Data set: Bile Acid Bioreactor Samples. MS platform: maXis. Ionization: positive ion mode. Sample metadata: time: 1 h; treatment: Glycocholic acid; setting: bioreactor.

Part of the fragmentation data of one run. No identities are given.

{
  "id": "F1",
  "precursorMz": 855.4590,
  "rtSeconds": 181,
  "peak_mz": [214.1219, 230.1143, 284.1246, 397.2064, 496.2725, 497.2317, 610.3174, 625.3196, 642.3491, 643.3443, 644.0095, 710.3762, 838.4241, 855.4512],
  "h": [20, 26, 55, 44, 35, 19, 23, 22, 100, 37, 89, 17, 18, 37]
}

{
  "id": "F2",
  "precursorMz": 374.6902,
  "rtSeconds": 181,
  "peak_mz": [102.0547, 120.0810, 129.1026, 130.0869, 147.1124, 167.0822, 168.0843, 185.0924, 217.1335, 226.1543, 233.0963, 244.1662, 245.1292, 245.1682],
  "h": [6, 6, 8, 9, 27, 57, 5, 44, 30, 15, 22, 100, 11, 10]
}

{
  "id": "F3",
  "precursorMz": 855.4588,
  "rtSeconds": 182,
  "peak_mz": [230.1162, 284.1241, 369.2141, 397.2076, 398.2098, 496.2758, 497.2370, 497.2769, 610.3194, 611.3238, 643.3297, 644.3339, 645.3304, 709.3853],
  "h": [6, 31, 9, 45, 8, 24, 8, 9, 16, 6, 100, 38, 6, 10]
}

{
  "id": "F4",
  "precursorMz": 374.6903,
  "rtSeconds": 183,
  "peak_mz": [102.0557, 104.0528, 129.1013, 147.1131, 167.0810, 168.0844, 185.0922, 186.0963, 217.1334, 226.1551, 233.0942, 244.1654, 245.1288, 245.1693],
  "h": [8, 9, 16, 25, 67, 7, 45, 7, 37, 16, 18, 100, 9, 12]
}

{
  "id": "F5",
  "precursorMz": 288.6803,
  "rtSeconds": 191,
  "peak_mz": [93.0458, 95.0602, 110.0713, 111.0744, 116.0698, 138.0662, 178.1345, 179.1359, 183.1511, 206.1278, 223.1548, 224.1581, 251.1498, 252.1535],
  "h": [5, 5, 100, 5, 18, 4, 46, 7, 4, 7, 56, 11, 28, 9]
}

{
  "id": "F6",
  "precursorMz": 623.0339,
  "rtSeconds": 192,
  "peak_mz": [244.1270, 331.9543, 341.1832, 342.1863, 393.9697, 413.9759, 415.9718, 455.9872, 475.9933, 477.9901, 540.0054, 541.0074, 558.0156, 623.0314],
  "h": [7, 6, 10, 7, 16, 9, 9, 17, 15, 27, 81, 7, 23, 100]
}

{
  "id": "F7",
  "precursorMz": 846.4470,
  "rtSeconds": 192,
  "peak_mz": [217.1180, 230.1126, 231.1160, 316.1884, 329.1829, 464.2307, 482.2510, 527.2786, 533.2999, 563.3057, 564.3011, 581.3101, 599.3273, 828.4349],
  "h": [10, 100, 16, 10, 25, 13, 11, 15, 33, 37, 11, 12, 18, 13]
}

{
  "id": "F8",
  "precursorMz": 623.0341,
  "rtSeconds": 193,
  "peak_mz": [244.1294, 331.9561, 393.9694, 413.9763, 415.9763, 455.9873, 457.9823, 475.9961, 477.9886, 478.9916, 540.0051, 541.0087, 558.0151, 623.0306],
  "h": [5, 8, 11, 6, 9, 13, 6, 15, 30, 5, 73, 8, 20, 100]
}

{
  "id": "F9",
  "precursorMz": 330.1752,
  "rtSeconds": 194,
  "peak_mz": [120.0816, 130.0503, 141.1022, 143.1177, 148.0632, 169.0950, 171.1134, 217.1353, 218.1400, 225.0976, 227.1018, 245.1139, 246.1175, 268.1631],
  "h": [27, 13, 17, 34, 29, 33, 29, 100, 17, 17, 20, 98, 13, 20]
}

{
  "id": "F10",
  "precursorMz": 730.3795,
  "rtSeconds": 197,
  "peak_mz": [217.1326, 226.1170, 230.1153, 244.1288, 245.1147, 246.1223, 284.1237, 316.1539, 358.2145, 397.2086, 486.2728, 489.2311, 514.2849, 730.3717],
  "h": [22, 13, 14, 17, 100, 21, 43, 14, 15, 26, 32, 15, 35, 18]
}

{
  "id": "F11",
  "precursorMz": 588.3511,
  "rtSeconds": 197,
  "peak_mz": [183.1492, 201.1235, 211.1442, 212.1451, 213.0865, 215.1385, 229.1540, 235.1545, 263.1464, 264.1529, 266.1576, 326.2077, 473.2844, 588.3459],
  "h": [100, 19, 90, 25, 16, 16, 37, 45, 77, 23, 14, 33, 42, 15]
}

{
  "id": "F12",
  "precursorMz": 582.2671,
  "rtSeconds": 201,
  "peak_mz": [169.1341, 186.1240, 197.1281, 213.0897, 215.1405, 217.0804, 229.1564, 230.1125, 231.1144, 272.1683, 288.1216, 310.2151, 367.2327, 534.2154],
  "h": [14, 19, 18, 19, 33, 20, 26, 100, 19, 9, 9, 16, 19, 24]
}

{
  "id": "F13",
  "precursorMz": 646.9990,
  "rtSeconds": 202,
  "peak_mz": [120.0806, 212.1397, 230.1141, 256.1420, 323.1718, 331.1617, 340.1274, 343.1978, 425.2216, 428.2134, 429.2176, 447.2252, 644.3036, 645.3316],
  "h": [30, 14, 79, 16, 37, 22, 15, 14, 27, 100, 23, 19, 23, 24]
}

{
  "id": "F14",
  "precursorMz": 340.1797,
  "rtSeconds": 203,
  "peak_mz": [84.0830, 110.0743, 115.0837, 116.0703, 162.0838, 165.1105, 167.0774, 169.1287, 212.0354, 222.0931, 235.1587, 252.0806, 277.1028, 338.1490],
  "h": [62, 91, 89, 96, 67, 68, 89, 58, 61, 74, 58, 68, 100, 70]
}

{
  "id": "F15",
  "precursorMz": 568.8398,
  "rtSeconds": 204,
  "peak_mz": [129.1022, 133.0609, 213.0872, 226.1185, 230.1133, 231.1162, 329.1821, 339.2035, 468.2447, 469.2477],
  "h": [3, 3, 8, 4, 100, 11, 4, 5, 10, 3]
}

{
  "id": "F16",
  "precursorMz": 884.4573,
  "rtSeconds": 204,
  "peak_mz": [230.1119, 314.1654, 342.1773, 369.1774, 472.2359, 516.2849, 517.2853, 518.2820, 597.2681, 598.2751, 682.3589, 710.3527, 711.3568, 884.4561],
  "h": [27, 8, 6, 7, 7, 27, 7, 7, 13, 9, 11, 32, 11, 100]
}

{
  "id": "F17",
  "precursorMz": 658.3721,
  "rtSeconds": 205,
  "peak_mz": [147.0743, 183.1482, 211.1446, 215.1354, 229.1542, 230.1143, 244.1279, 245.1174, 284.1343, 326.2069, 341.1837, 357.2042, 461.2343, 658.3746],
  "h": [15, 24, 14, 14, 37, 20, 24, 33, 11, 17, 13, 19, 12, 100]
}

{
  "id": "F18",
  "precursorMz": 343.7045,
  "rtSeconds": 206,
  "peak_mz": [112.0867, 127.0875, 140.0826, 155.0815, 157.1091, 169.1086, 183.1497, 186.1351, 197.1027, 214.1307, 215.1327, 217.1351, 229.1553, 311.1815],
  "h": [20, 8, 7, 19, 25, 37, 10, 19, 29, 100, 14, 9, 44, 16]
}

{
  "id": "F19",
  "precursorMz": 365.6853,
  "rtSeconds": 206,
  "peak_mz": [104.0535, 120.0804, 129.1019, 130.0858, 147.1132, 167.0817, 168.0838, 195.0755, 215.0834, 217.1328, 226.1554, 244.1651, 245.1287, 245.1682],
  "h": [5, 8, 9, 14, 34, 100, 7, 6, 7, 38, 11, 93, 13, 9]
}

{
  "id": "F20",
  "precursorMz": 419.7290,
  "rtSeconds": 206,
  "peak_mz": [133.0583, 155.0819, 183.1508, 213.0854, 217.1320, 230.1136, 231.1203, 240.1722, 245.1286, 252.1351, 337.2238, 338.2239, 365.2200, 399.2012],
  "h": [7, 33, 34, 20, 19, 100, 10, 6, 21, 14, 36, 7, 17, 9]
}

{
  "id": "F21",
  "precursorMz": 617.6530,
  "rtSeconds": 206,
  "peak_mz": [120.0814, 155.0821, 183.1497, 211.1420, 230.1148, 244.1300, 245.1234, 316.1871, 317.1891, 331.1610, 332.1396, 341.1815, 342.1866, 399.2047],
  "h": [10, 12, 15, 35, 21, 22, 10, 100, 11, 10, 9, 54, 16, 9]
}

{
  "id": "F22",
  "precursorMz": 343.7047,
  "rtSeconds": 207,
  "peak_mz": [112.0874, 120.0805, 127.0859, 140.0809, 155.0832, 157.1082, 169.1082, 186.1349, 197.1035, 214.1296, 215.1337, 217.1313, 229.1547, 311.1825],
  "h": [27, 7, 19, 8, 18, 18, 52, 26, 39, 100, 12, 14, 34, 16]
}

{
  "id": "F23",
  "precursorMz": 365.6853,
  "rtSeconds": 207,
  "peak_mz": [120.0810, 122.0595, 129.1035, 130.0856, 147.1130, 167.0813, 168.0847, 195.0757, 215.0857, 217.1335, 226.1548, 244.1650, 245.1270, 245.1680],
  "h": [9, 6, 11, 8, 27, 78, 7, 6, 6, 47, 11, 100, 10, 12]
}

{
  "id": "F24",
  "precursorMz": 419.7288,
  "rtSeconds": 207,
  "peak_mz": [155.0813, 183.1498, 211.1410, 213.0867, 217.1313, 230.1123, 231.1182, 240.1705, 245.1275, 252.1331, 337.2233, 338.2296, 365.2176, 399.2017],
  "h": [46, 42, 10, 30, 36, 100, 10, 11, 21, 25, 59, 8, 18, 22]
}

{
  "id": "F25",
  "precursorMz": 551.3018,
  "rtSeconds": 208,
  "peak_mz": [155.1145, 186.1254, 200.1386, 215.1393, 216.1401, 228.1334, 229.1554, 230.1130, 284.1242, 325.1869, 326.2071, 327.2110, 437.7405, 438.2430],
  "h": [6, 9, 63, 21, 8, 16, 20, 6, 5, 7, 100, 9, 8, 5]
}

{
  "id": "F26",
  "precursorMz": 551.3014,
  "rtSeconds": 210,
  "peak_mz": [155.1159, 183.1127, 183.1509, 186.1235, 200.1403, 201.1453, 215.1376, 228.1362, 229.1554, 244.1319, 326.2078, 327.2102, 437.7346, 438.2388],
  "h": [11, 7, 6, 5, 64, 5, 25, 15, 25, 6, 100, 12, 5, 7]
}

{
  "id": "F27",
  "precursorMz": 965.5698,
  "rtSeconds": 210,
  "peak_mz": [230.1115, 308.2057, 314.1761, 329.1812, 428.2127, 441.2534, 527.2742, 751.4274, 752.4600, 753.4395, 755.4166, 852.4794, 962.6692, 965.5704],
  "h": [8, 7, 9, 7, 13, 8, 7, 18, 9, 7, 7, 12, 7, 100]
}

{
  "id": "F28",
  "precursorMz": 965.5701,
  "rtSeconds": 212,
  "peak_mz": [215.1398, 230.1145, 244.1270, 316.1902, 331.1675, 428.2169, 429.2254, 527.2768, 528.3015, 733.4333, 751.4346, 752.4567, 852.4886, 965.5665],
  "h": [6, 11, 10, 6, 8, 22, 6, 6, 6, 6, 20, 9, 9, 100]
}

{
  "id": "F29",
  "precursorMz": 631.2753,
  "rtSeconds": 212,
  "peak_mz": [147.0769, 183.0911, 183.1490, 184.0752, 211.1428, 215.1374, 229.0970, 229.1527, 230.1047, 241.0815, 258.1105, 276.1136, 283.1440, 328.1650],
  "h": [7, 8, 13, 27, 11, 10, 100, 8, 12, 18, 16, 6, 6, 7]
}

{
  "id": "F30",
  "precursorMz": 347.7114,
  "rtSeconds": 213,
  "peak_mz": [114.0923, 130.0503, 131.0690, 147.0782, 169.1341, 197.1305, 211.1449, 223.1561, 227.1046, 227.1746, 229.1063, 244.1269, 251.1503, 255.1680],
  "h": [17, 19, 10, 25, 16, 10, 11, 12, 12, 100, 10, 18, 12, 67]
}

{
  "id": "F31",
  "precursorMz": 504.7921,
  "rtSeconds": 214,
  "peak_mz": [133.0605, 197.1295, 213.0863, 215.1386, 216.1422, 226.1189, 230.1130, 231.1160, 243.1365, 325.1862, 339.2029, 438.2727, 468.2442, 469.2502],
  "h": [5, 5, 16, 8, 4, 18, 100, 12, 3, 7, 11, 5, 17, 4]
}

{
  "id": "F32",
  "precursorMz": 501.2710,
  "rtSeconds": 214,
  "peak_mz": [136.0765, 155.0828, 169.1346, 181.0950, 197.1271, 213.0853, 215.1392, 226.1169, 229.1541, 230.1130, 272.1584, 292.1290, 421.1721, 468.2460],
  "h": [30, 22, 14, 9, 23, 20, 100, 14, 11, 77, 28, 21, 22, 16]
}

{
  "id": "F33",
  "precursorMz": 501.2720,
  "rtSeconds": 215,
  "peak_mz": [110.0703, 127.0868, 136.0773, 155.0809, 169.1382, 181.0975, 213.0869, 215.1375, 229.1581, 230.1146, 272.1605, 292.1297, 421.1658, 468.2484],
  "h": [12, 14, 17, 17, 12, 17, 13, 52, 12, 100, 19, 26, 13, 24]
}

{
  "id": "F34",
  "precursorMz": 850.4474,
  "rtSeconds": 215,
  "peak_mz": [201.1412, 229.1280, 230.1142, 257.1301, 349.2190, 377.2163, 393.1682, 394.1555, 411.2045, 440.2524, 593.3511, 621.3399, 622.3434, 850.4442],
  "h": [16, 9, 23, 42, 15, 16, 13, 13, 9, 9, 15, 58, 25, 100]
}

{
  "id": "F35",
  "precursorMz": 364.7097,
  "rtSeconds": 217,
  "peak_mz": [84.0814, 112.0749, 116.0732, 193.1057, 199.1172, 213.0882, 217.1321, 221.1088, 227.1727, 228.1425, 229.1553, 256.1371, 285.1480, 352.2060],
  "h": [17, 22, 17, 31, 20, 17, 22, 22, 20, 22, 87, 100, 22, 23]
}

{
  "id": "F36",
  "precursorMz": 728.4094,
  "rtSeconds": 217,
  "peak_mz": [186.1275, 197.1248, 215.1373, 229.1550, 230.1132, 231.1247, 239.1136, 244.1297, 285.1440, 326.2066, 341.1819, 428.2090, 615.3198, 728.4085],
  "h": [11, 11, 17, 14, 48, 14, 11, 40, 34, 13, 14, 20, 13, 100]
}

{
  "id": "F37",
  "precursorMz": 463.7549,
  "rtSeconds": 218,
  "peak_mz": [120.0777, 169.1326, 197.1284, 217.1335, 227.1033, 229.1554, 245.1143, 246.1167, 294.1765, 342.1811, 358.2120, 427.2684, 441.2475, 455.2712],
  "h": [7, 18, 15, 16, 9, 7, 100, 17, 13, 25, 9, 8, 12, 12]
}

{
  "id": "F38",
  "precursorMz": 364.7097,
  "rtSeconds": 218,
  "peak_mz": [120.0799, 183.1103, 199.1184, 215.1342, 217.1286, 221.1034, 228.1443, 229.1535, 230.1558, 239.1140, 252.1340, 256.1406, 257.1467, 285.1404],
  "h": [16, 11, 19, 14, 16, 15, 14, 100, 21, 13, 17, 61, 19, 14]
}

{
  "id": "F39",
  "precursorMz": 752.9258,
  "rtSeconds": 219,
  "peak_mz": [215.1384, 216.1404, 230.1135, 316.1860, 344.1802, 453.2433, 489.2315, 588.3000, 635.3508, 636.3408, 638.3488, 653.3607, 654.3652, 751.3644],
  "h": [100, 13, 10, 16, 12, 20, 22, 13, 21, 12, 14, 90, 29, 63]
}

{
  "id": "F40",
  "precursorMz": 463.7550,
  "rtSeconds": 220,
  "peak_mz": [86.0964, 169.1340, 181.0959, 197.1275, 209.0913, 217.1346, 227.0999, 244.1243, 245.1133, 246.1187, 263.1430, 342.1848, 441.2516, 455.2611],
  "h": [7, 16, 11, 10, 7, 17, 11, 7, 100, 23, 9, 27, 12, 13]
}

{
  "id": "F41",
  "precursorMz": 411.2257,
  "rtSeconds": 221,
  "peak_mz": [84.0441, 127.0867, 155.0801, 167.0820, 169.1330, 195.0753, 197.1283, 213.0876, 215.1391, 241.0834, 272.1595, 310.2093, 338.1354, 367.2317],
  "h": [9, 7, 21, 22, 100, 28, 45, 21, 68, 17, 21, 11, 18, 27]
}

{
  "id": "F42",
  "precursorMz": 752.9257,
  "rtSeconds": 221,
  "peak_mz": [215.1387, 230.1131, 316.1863, 344.1811, 453.2467, 489.2336, 545.2955, 635.3503, 636.3430, 638.3499, 653.3598, 654.3658, 689.4351, 751.3665],
  "h": [100, 11, 17, 10, 18, 12, 9, 17, 16, 11, 71, 31, 10, 36]
}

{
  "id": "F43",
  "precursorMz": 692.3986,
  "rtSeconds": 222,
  "peak_mz": [155.0814, 209.0923, 215.1393, 229.1545, 244.1293, 245.1301, 251.1520, 255.1677, 272.1609, 280.1658, 393.2528, 421.2433, 478.2638, 689.4429],
  "h": [28, 18, 100, 68, 67, 16, 24, 17, 51, 20, 26, 20, 26, 16]
}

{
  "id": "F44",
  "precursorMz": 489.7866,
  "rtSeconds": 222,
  "peak_mz": [116.0682, 173.1285, 183.1485, 201.1282, 226.1201, 229.1548, 230.1136, 243.1041, 326.2073, 327.2120, 340.1625, 425.2477, 453.2422, 454.2560],
  "h": [18, 65, 11, 15, 31, 100, 18, 13, 98, 18, 58, 12, 35, 16]
}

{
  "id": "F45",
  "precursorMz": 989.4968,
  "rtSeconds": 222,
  "peak_mz": [212.0989, 229.1559, 230.1637, 428.1996, 440.2501, 441.2508, 442.2427, 522.2568, 530.2939, 550.2417, 551.2547, 618.2833, 761.3565, 989.5056],
  "h": [8, 36, 5, 6, 100, 22, 5, 6, 8, 6, 5, 7, 12, 29]
}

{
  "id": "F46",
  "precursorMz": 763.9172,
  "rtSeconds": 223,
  "peak_mz": [215.1378, 216.1440, 230.1151, 316.1873, 345.1814, 346.1883, 416.2468, 530.3016, 589.3044, 590.3047, 636.3464, 653.3573, 760.4150, 761.4227],
  "h": [100, 18, 16, 28, 42, 27, 17, 42, 37, 44, 22, 32, 57, 21]
}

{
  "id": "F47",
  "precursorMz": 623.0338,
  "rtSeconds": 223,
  "peak_mz": [217.1339, 245.1271, 263.1394, 331.9525, 360.1938, 393.9704, 413.9768, 415.9697, 455.9863, 475.9929, 477.9893, 540.0049, 558.0164, 623.0312],
  "h": [25, 19, 10, 11, 11, 18, 13, 17, 16, 17, 36, 91, 30, 100]
}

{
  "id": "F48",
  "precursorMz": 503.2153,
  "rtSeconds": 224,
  "peak_mz": [120.0838, 130.0652, 159.0898, 173.1295, 183.0920, 184.0763, 188.0711, 215.1368, 226.1175, 229.0967, 229.1504, 230.1102, 328.1646, 340.1599],
  "h": [11, 11, 8, 18, 33, 62, 8, 9, 16, 100, 11, 33, 8, 10]
}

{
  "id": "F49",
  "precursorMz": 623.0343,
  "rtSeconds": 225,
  "peak_mz": [217.1335, 245.1279, 331.9542, 383.2290, 393.9716, 413.9774, 415.9744, 455.9863, 475.9921, 477.9893, 540.0059, 541.0092, 558.0165, 623.0323],
  "h": [8, 10, 6, 6, 15, 10, 11, 15, 19, 29, 90, 8, 23, 100]
}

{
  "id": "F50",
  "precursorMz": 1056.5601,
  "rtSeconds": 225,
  "peak_mz": [284.1219, 397.2049, 496.2783, 497.2348, 610.3171, 625.3161, 709.3940, 821.4177, 838.4293, 843.4456, 844.4421, 845.4489, 925.4596, 1056.5565],
  "h": [6, 16, 10, 10, 16, 14, 18, 6, 6, 34, 18, 11, 14, 100]
}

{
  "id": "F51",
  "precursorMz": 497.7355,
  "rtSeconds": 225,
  "peak_mz": [116.0712, 136.0761, 185.0551, 230.1107, 233.1259, 244.0892, 245.1116, 248.0876, 261.1230, 279.1354, 331.1215, 358.1320, 359.1224, 443.1590],
  "h": [100, 40, 15, 11, 18, 14, 9, 9, 13, 11, 9, 12, 22, 15]
}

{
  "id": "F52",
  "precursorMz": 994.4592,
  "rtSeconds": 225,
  "peak_mz": [261.1235, 359.1158, 376.1868, 377.1905, 489.2343, 489.2635, 506.1903, 591.2737, 601.2584, 618.2841, 619.2768, 620.2766, 879.3943, 994.4543],
  "h": [55, 10, 100, 27, 12, 16, 13, 15, 12, 34, 55, 15, 12, 33]
}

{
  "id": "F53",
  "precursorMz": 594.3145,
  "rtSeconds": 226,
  "peak_mz": [116.0706, 136.0751, 173.1266, 215.1374, 244.1295, 245.1125, 246.1194, 307.1600, 318.1302, 326.2132, 342.1862, 455.2715, 583.3288, 584.3268],
  "h": [8, 9, 7, 7, 9, 100, 12, 10, 17, 10, 13, 9, 13, 6]
}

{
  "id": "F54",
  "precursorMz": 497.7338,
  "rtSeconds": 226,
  "peak_mz": [116.0699, 136.0759, 211.1430, 215.1421, 229.1530, 233.1282, 245.1130, 248.0888, 261.1241, 279.1319, 358.1353, 359.1242, 376.1834, 488.1842],
  "h": [100, 52, 9, 9, 11, 18, 8, 8, 26, 11, 20, 21, 8, 9]
}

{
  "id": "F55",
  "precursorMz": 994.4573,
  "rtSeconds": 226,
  "peak_mz": [233.1296, 261.1237, 262.1248, 376.1859, 377.1878, 489.2695, 506.1947, 591.2817, 618.2878, 619.2739, 620.2857, 879.3837, 880.3999, 994.4536],
  "h": [16, 35, 10, 100, 19, 18, 11, 12, 31, 53, 13, 15, 10, 60]
}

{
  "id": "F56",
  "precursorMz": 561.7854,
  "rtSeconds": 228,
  "peak_mz": [136.0761, 171.1502, 199.1071, 213.0887, 217.1338, 218.1377, 227.0998, 230.1146, 231.1177, 235.1428, 245.1296, 263.1365, 328.1523, 365.2210],
  "h": [100, 17, 14, 18, 61, 20, 18, 98, 20, 63, 22, 25, 15, 13]
}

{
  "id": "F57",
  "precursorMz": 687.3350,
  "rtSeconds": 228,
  "peak_mz": [116.0716, 183.1472, 212.1040, 213.1232, 217.0817, 229.1540, 230.1147, 230.1598, 245.1199, 312.1931, 440.2527, 441.2587, 619.2755, 684.3661],
  "h": [7, 7, 11, 10, 15, 100, 8, 14, 8, 9, 37, 7, 6, 7]
}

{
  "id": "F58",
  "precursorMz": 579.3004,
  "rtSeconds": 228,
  "peak_mz": [116.0700, 132.1019, 136.0745, 171.1444, 181.1355, 209.1272, 212.0993, 229.1543, 230.1129, 230.1566, 235.1421, 245.1132, 263.1461, 373.1786],
  "h": [31, 30, 21, 11, 18, 11, 16, 100, 22, 18, 13, 21, 12, 12]
}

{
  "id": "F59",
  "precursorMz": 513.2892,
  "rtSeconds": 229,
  "peak_mz": [120.0807, 171.1491, 199.1440, 217.1334, 227.1025, 245.1132, 246.1165, 342.1813, 358.2119, 427.2698, 455.2647, 456.2682, 472.2918, 486.2711],
  "h": [5, 21, 10, 5, 6, 100, 11, 15, 5, 8, 23, 5, 10, 6]
}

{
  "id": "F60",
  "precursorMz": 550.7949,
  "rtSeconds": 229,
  "peak_mz": [136.0755, 183.1489, 213.0863, 217.1338, 230.1135, 231.1171, 235.1447, 245.1279, 252.1326, 263.1379, 337.2225, 365.2172, 366.2199, 399.1997],
  "h": [10, 6, 9, 6, 100, 9, 14, 8, 5, 8, 22, 19, 4, 4]
}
